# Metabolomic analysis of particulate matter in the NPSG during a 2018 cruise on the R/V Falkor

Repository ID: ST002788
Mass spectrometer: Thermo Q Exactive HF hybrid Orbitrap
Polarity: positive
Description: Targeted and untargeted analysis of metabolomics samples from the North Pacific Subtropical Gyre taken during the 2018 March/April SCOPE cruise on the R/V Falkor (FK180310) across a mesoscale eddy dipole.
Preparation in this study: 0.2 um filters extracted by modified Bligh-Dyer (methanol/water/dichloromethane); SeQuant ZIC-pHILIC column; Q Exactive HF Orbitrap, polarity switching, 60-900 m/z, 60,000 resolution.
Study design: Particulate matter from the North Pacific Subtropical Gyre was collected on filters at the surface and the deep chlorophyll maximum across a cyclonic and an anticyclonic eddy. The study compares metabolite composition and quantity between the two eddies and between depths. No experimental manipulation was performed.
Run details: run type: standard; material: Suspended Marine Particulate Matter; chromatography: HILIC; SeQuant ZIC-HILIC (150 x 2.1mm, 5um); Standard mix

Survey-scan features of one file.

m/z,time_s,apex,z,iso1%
214.972,860,3.8e4,-,-
183.032,860,3.7e4,-,-
290.269,860,3.7e4,-,-
64.016,861,4.6e4,-,-
272.970,861,4.1e4,-,-
408.223,861,3.9e4,-,-
542.940,861,3.5e4,-,-
279.001,862,4.0e4,-,-
302.160,862,3.7e4,-,-
107.050,862,3.0e4,-,-
149.133,863,3.5e4,-,-
138.066,863,3.0e4,-,-
227.269,863,3.0e4,-,-
354.978,863,2.8e4,-,-
112.084,864,3.3e4,-,-
266.160,864,2.9e4,-,-
222.170,865,3.0e4,-,-
202.180,866,4.8e4,-,-
97.040,866,4.1e4,-,-
502.915,866,3.7e4,-,-
253.965,866,3.5e4,-,-
234.185,867,7.3e4,-,-
113.096,867,3.9e4,-,-
172.153,867,3.7e4,-,-
108.081,867,3.3e4,-,-
242.139,867,2.8e4,-,-
290.196,868,3.8e4,-,-
137.984,868,2.8e4,-,-
253.016,868,5.6e4,-,-
241.155,868,4.9e4,-,-
500.949,868,3.8e4,-,-
210.112,868,3.3e4,-,-
157.122,868,2.8e4,-,-
294.191,869,3.7e4,-,-
229.107,869,3.4e4,-,-
121.065,870,4.3e4,-,-
228.123,870,3.8e4,-,-
147.117,870,3.5e4,-,-
253.180,870,3.5e4,-,-
171.138,870,3.4e4,-,-
